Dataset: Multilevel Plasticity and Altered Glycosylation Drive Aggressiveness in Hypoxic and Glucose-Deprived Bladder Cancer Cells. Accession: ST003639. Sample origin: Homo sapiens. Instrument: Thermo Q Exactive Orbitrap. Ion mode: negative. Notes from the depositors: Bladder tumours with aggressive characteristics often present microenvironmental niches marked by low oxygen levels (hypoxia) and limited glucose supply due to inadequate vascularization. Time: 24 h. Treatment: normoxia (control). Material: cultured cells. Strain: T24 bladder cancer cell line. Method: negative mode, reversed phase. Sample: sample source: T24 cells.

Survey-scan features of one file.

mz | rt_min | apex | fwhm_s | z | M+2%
714.511 | 7.93 | 8.1e4 | 133 | - | -
175.018 | 7.93 | 4.8e4 | 17 | - | -
168.920 | 7.93 | 4.8e4 | 7 | - | -
327.922 | 7.93 | 4.7e4 | 8 | - | -
688.495 | 7.93 | 4.6e4 | 8 | - | -
583.339 | 7.95 | 2.7e5 | 7 | 1 | -
556.320 | 7.95 | 1.9e5 | 7 | - | -
746.516 | 7.95 | 8.9e4 | 142 | - | -
240.856 | 7.95 | 7.2e4 | 75 | - | -
173.885 | 7.95 | 4.8e4 | 25 | - | -
847.585 | 7.95 | 4.1e4 | 9 | - | -
182.985 | 7.98 | 2.0e5 | 8 | - | -
315.834 | 7.98 | 1.1e5 | 111 | - | -
479.335 | 7.98 | 1.0e5 | 13 | - | -
209.834 | 7.98 | 5.1e4 | 36 | - | -
388.157 | 8.00 | 6.6e5 | 5 | 1 | -
343.229 | 8.00 | 4.8e5 | 5 | - | -
158.846 | 8.00 | 4.7e5 | 111 | - | -
451.153 | 8.00 | 1.7e5 | 8 | - | -
219.846 | 8.00 | 1.7e5 | 181 | - | -
221.843 | 8.00 | 1.2e5 | 194 | - | -
311.877 | 8.00 | 1.0e5 | 89 | - | -
174.950 | 8.00 | 8.1e4 | 51 | - | -
171.888 | 8.00 | 7.9e4 | 137 | - | -
144.110 | 8.00 | 6.2e4 | 147 | - | -
192.929 | 8.00 | 5.3e4 | 11 | - | -
353.871 | 8.00 | 4.5e4 | 11 | - | -
293.177 | 8.00 | 4.1e4 | 12 | - | -
313.240 | 8.02 | 7.2e4 | 8 | - | -
274.910 | 8.02 | 4.8e4 | 25 | - | -
747.520 | 8.02 | 4.3e4 | 40 | - | -
310.903 | 8.02 | 4.3e4 | 43 | - | -
193.959 | 8.02 | 4.2e4 | 45 | - | -
478.332 | 8.04 | 3.5e5 | 16 | - | -
166.051 | 8.04 | 7.4e4 | 173 | - | -
210.992 | 8.04 | 5.5e4 | 7 | - | -
221.155 | 8.06 | 5.6e5 | 7 | - | -
161.842 | 8.06 | 2.9e5 | 105 | - | -
243.161 | 8.06 | 1.7e5 | 7 | - | -
182.922 | 8.06 | 9.9e4 | 37 | - | -
174.948 | 8.06 | 9.0e4 | 60 | - | -
181.853 | 8.06 | 6.6e4 | 73 | - | -
103.039 | 8.06 | 5.8e4 | 158 | - | -
178.815 | 8.06 | 4.4e4 | 19 | - | -
185.155 | 8.09 | 1.9e5 | 7 | - | -
315.114 | 8.09 | 1.7e5 | 7 | - | -
546.284 | 8.09 | 1.6e5 | 7 | - | -
148.970 | 8.09 | 1.0e5 | 95 | - | -
608.254 | 8.11 | 2.1e5 | 7 | - | -
578.221 | 8.11 | 1.0e5 | 7 | - | -
723.502 | 8.11 | 4.7e4 | 113 | - | -
566.243 | 8.13 | 3.2e5 | 7 | - | -
504.273 | 8.13 | 2.1e5 | 7 | - | -
536.210 | 8.13 | 1.2e5 | 7 | - | -
499.281 | 8.13 | 1.2e5 | 7 | - | -
370.992 | 8.13 | 4.6e4 | 135 | - | -
392.935 | 8.13 | 4.3e4 | 9 | - | -
226.998 | 8.13 | 4.1e4 | 9 | - | -
243.197 | 8.15 | 1.8e5 | 7 | - | -
127.881 | 8.15 | 9.6e4 | 205 | - | -
852.580 | 8.15 | 9.0e4 | 153 | - | -
344.232 | 8.15 | 6.6e4 | 9 | - | -
556.319 | 8.17 | 5.4e5 | 8 | 1 | 32
696.307 | 8.17 | 1.9e5 | 8 | 1 | -
634.336 | 8.17 | 1.8e5 | 7 | - | -
125.883 | 8.17 | 1.3e5 | 77 | - | -
506.326 | 8.17 | 1.1e5 | 7 | - | -
743.546 | 8.17 | 9.3e4 | 107 | - | -
182.980 | 8.17 | 8.6e4 | 50 | - | -
146.970 | 8.17 | 5.6e4 | 98 | - | -
466.332 | 8.17 | 5.1e4 | 8 | - | -
159.869 | 8.20 | 2.5e5 | 95 | - | -
169.874 | 8.20 | 1.7e5 | 103 | - | -
171.871 | 8.20 | 1.3e5 | 130 | - | -
543.344 | 8.20 | 1.0e5 | 7 | - | -
516.325 | 8.20 | 8.0e4 | 5 | - | -
766.544 | 8.20 | 5.3e4 | 40 | - | -
356.977 | 8.22 | 5.2e4 | 131 | - | -
112.989 | 8.24 | 5.9e4 | 11 | - | -
528.311 | 8.26 | 1.5e5 | 7 | - | -
185.082 | 8.26 | 5.1e4 | 222 | - | -
130.050 | 8.26 | 5.1e4 | 95 | - | -
198.908 | 8.29 | 1.6e5 | 150 | - | -
259.817 | 8.29 | 1.2e5 | 56 | - | -
165.940 | 8.29 | 1.1e5 | 209 | - | -
104.953 | 8.29 | 5.1e4 | 136 | - | -
173.957 | 8.29 | 4.9e4 | 41 | - | -
293.213 | 8.29 | 4.6e4 | 9 | - | -
177.844 | 8.29 | 4.2e4 | 16 | - | -
295.131 | 8.31 | 3.0e5 | 5 | - | -
199.805 | 8.31 | 1.0e5 | 29 | - | -
541.327 | 8.31 | 7.7e4 | 9 | - | -
257.820 | 8.33 | 3.0e5 | 69 | - | -
197.808 | 8.33 | 1.8e5 | 37 | - | -
195.811 | 8.33 | 1.5e5 | 28 | - | -
762.569 | 8.33 | 7.4e4 | 124 | - | -
200.905 | 8.33 | 4.9e4 | 58 | - | -
204.967 | 8.33 | 4.5e4 | 33 | - | -
221.082 | 8.33 | 4.4e4 | 103 | - | -
255.823 | 8.35 | 3.2e5 | 70 | - | -
